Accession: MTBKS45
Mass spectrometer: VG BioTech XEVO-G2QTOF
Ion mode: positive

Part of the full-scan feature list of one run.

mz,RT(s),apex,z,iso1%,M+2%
199.986,486,2.9e2,-,-,-
110.522,486,3.6e2,-,-,-
184.984,486,6.0e2,-,-,-
158.003,486,2.7e2,-,-,-
169.979,487,4.3e2,-,-,-
130.967,487,6.3e2,-,-,-
241.885,487,2.7e2,-,-,-
112.518,487,4.6e2,-,-,-
182.983,487,4.4e2,-,-,-
154.990,487,5.2e2,1,15,25
171.992,487,3.1e2,-,-,-
110.519,487,3.4e2,-,-,-
171.151,488,2.6e2,-,-,-
113.016,488,3.0e2,-,-,-
156.968,488,2.6e2,-,-,-
137.988,489,3.5e2,-,-,-
112.522,489,3.3e2,-,-,-
113.965,489,3.1e2,-,-,-
182.961,489,3.0e2,-,-,-
141.960,489,5.1e2,-,-,-
182.984,489,5.0e2,-,-,-
158.002,490,4.1e2,-,-,-
128.951,490,3.8e2,-,-,-
223.990,490,3.0e2,-,-,-
113.963,491,3.6e2,-,-,-
130.966,492,5.2e2,-,-,-
154.990,492,4.2e2,-,-,-
199.987,492,3.4e2,-,-,-
131.532,492,2.6e2,-,-,-
171.994,492,3.1e2,-,-,-
171.152,492,3.2e2,-,-,-
109.023,493,2.6e2,-,-,-
171.150,493,3.0e2,-,-,-
139.988,493,3.5e2,-,-,-
128.949,493,4.0e2,-,-,-
113.963,493,3.0e2,-,-,-
137.987,494,2.9e2,-,-,-
184.987,494,6.2e2,-,-,-
112.522,494,3.3e2,-,-,-
131.533,495,2.8e2,-,-,-
158.002,495,5.1e2,-,-,-
199.990,495,5.0e2,-,-,-
154.992,495,3.3e2,-,-,-
110.522,495,4.1e2,-,-,-
113.015,495,2.6e2,-,-,-
113.966,496,3.0e2,-,-,-
184.985,496,5.5e2,-,-,-
111.518,496,2.9e2,-,-,-
199.987,496,2.9e2,-,-,-
199.991,497,3.5e2,-,-,-
137.987,497,3.3e2,-,-,-
184.985,497,5.1e2,-,-,-
110.521,497,4.3e2,-,-,-
169.977,498,4.2e2,-,-,-
154.990,498,3.8e2,1,14,-
113.017,498,4.4e2,-,-,-
128.952,498,3.7e2,-,-,-
159.965,499,2.7e2,-,-,-
112.519,499,3.5e2,-,-,-
113.019,499,3.7e2,-,-,-
169.977,499,3.2e2,-,-,-
111.522,500,4.7e2,-,-,-
139.989,500,5.0e2,-,-,-
111.525,500,2.8e2,-,-,-
199.988,500,3.6e2,-,-,-
110.520,500,3.2e2,-,-,-
113.016,500,3.1e2,-,-,-
130.967,500,5.6e2,-,-,-
141.958,501,5.0e2,1,16,-
113.963,501,3.0e2,-,-,-
182.983,501,5.8e2,-,-,-
199.991,501,2.7e2,-,-,-
158.004,501,3.3e2,-,-,-
111.524,502,3.1e2,-,-,-
186.984,502,3.3e2,-,-,-
111.520,502,3.8e2,-,-,-
169.979,502,4.1e2,-,-,-
143.959,503,2.6e2,-,-,-
182.989,503,4.2e2,-,-,-
112.521,503,2.6e2,-,-,-
195.993,503,3.2e2,-,-,-
223.988,503,3.0e2,-,-,-
171.147,503,2.6e2,-,-,-
199.986,503,3.0e2,-,-,-
140.995,504,2.9e2,-,-,-
171.992,504,3.1e2,-,-,-
112.519,504,4.0e2,-,-,-
137.987,505,3.9e2,-,-,-
130.966,505,5.4e2,-,-,-
241.884,505,2.6e2,-,-,-
186.985,505,3.8e2,-,-,-
113.962,505,2.7e2,-,-,-
129.127,505,3.0e2,-,-,-
113.017,506,2.8e2,-,-,-
139.990,506,2.6e2,-,-,-
140.997,506,3.1e2,-,-,-
171.994,506,2.9e2,-,-,-
159.959,507,2.7e2,-,-,-
110.521,507,4.6e2,-,-,-
128.951,507,3.1e2,-,-,-
